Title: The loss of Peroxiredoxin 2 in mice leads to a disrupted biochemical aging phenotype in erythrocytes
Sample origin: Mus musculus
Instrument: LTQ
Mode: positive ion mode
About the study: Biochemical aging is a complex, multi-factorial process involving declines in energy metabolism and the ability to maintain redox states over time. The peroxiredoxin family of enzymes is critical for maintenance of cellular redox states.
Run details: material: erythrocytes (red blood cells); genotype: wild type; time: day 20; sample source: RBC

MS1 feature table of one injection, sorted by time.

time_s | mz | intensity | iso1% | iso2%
283 | 468.1 | 1.3e4 | - | -
283 | 341.3 | 1.3e4 | - | -
283 | 697.8 | 1.1e4 | - | -
283 | 691.3 | 1.0e4 | - | -
283 | 315.2 | 5.1e4 | - | -
283 | 548.3 | 5.0e4 | - | -
283 | 573.4 | 3.0e4 | - | -
283 | 564.5 | 2.6e4 | - | -
283 | 570.2 | 2.0e4 | - | -
283 | 707.7 | 1.9e4 | 56 | -
283 | 343.3 | 1.8e4 | - | -
283 | 565.4 | 1.6e4 | - | -
283 | 703.3 | 1.5e4 | - | -
283 | 344.2 | 1.4e4 | - | -
283 | 349.2 | 1.0e4 | - | -
283 | 576.5 | 7.5e4 | - | -
283 | 577.6 | 6.7e4 | - | -
283 | 577.1 | 2.9e4 | - | -
283 | 716.6 | 2.3e4 | - | -
283 | 581.6 | 2.2e4 | - | -
283 | 711.7 | 2.1e4 | 44 | -
283 | 574.6 | 1.9e4 | - | -
283 | 715.7 | 1.8e4 | - | -
283 | 334.2 | 1.1e4 | - | -
283 | 366.2 | 1.0e4 | - | -
284 | 727.1 | 6.0e4 | 56 | -
284 | 440.2 | 5.6e4 | 40 | -
284 | 445.3 | 4.8e4 | - | -
284 | 385.3 | 1.9e4 | - | -
284 | 353.5 | 1.3e4 | - | -
284 | 724.2 | 1.1e4 | - | -
284 | 596.1 | 8.6e4 | - | -
284 | 733.8 | 4.3e4 | - | -
284 | 738.2 | 4.0e4 | - | -
284 | 584.0 | 3.6e4 | - | -
284 | 744.9 | 3.6e4 | - | -
284 | 580.1 | 3.3e4 | - | -
284 | 740.6 | 2.7e4 | - | -
284 | 326.3 | 1.9e4 | - | -
285 | 599.5 | 4.2e4 | - | -
